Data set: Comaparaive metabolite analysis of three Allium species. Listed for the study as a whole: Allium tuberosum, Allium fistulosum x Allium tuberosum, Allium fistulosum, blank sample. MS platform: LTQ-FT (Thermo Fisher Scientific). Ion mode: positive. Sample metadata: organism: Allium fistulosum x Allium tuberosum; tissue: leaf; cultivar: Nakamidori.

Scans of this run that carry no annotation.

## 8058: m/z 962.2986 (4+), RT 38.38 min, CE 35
strong (>30%): 879.328 917.063 1003.927 1091.438 1092.109 1124.957
medium (5-30%): 572.117 846.323 1037.620 1162.694

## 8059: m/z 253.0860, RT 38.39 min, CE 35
strong (>30%): 151.072 221.133 235.180
medium (5-30%): 95.059 129.098 152.114 217.093 225.286 236.156 238.079

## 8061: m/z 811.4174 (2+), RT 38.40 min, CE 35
strong (>30%): 679.799 680.531 736.300 737.009
medium (5-30%): 666.051 722.548 788.104 793.295 1164.549 1165.523

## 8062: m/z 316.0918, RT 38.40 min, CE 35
strong (>30%): 260.996 279.263 280.311 288.096 306.820
medium (5-30%): 115.149 222.130 250.148 251.268 284.095

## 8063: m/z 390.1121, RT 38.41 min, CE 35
strong (>30%): 308.050 354.434 372.376
medium (5-30%): 132.158 165.172 326.403 344.355 371.447 376.238 380.657

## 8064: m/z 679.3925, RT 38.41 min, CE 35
strong (>30%): 427.022 444.127 632.846 661.104
medium (5-30%): 443.027 549.362 549.970 573.570 574.354 663.429

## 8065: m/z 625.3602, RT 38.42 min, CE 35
strong (>30%): 413.237 607.260
medium (5-30%): 381.284 395.232 414.341 415.266 448.066 593.195 608.331
weak (<5%): 450.228

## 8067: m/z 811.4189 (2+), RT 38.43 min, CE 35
strong (>30%): 680.500 736.551
medium (5-30%): 666.086 679.792 723.208 737.465 787.863 788.686 1164.494 1165.512

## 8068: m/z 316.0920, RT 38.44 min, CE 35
strong (>30%): 260.921 297.235 298.215
medium (5-30%): 242.281 246.730 250.195 269.251 272.722 275.010 287.974

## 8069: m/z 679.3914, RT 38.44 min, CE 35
strong (>30%): 439.107 442.004 443.166 444.096 647.219 661.245
medium (5-30%): 388.281 549.125 604.899 662.431

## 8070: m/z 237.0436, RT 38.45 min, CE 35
strong (>30%): 86.085 87.104
medium (5-30%): 166.167

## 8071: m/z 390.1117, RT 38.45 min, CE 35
strong (>30%): 308.091 372.285
medium (5-30%): 164.085 165.113 326.254 344.197 346.246 349.430 371.274 375.754
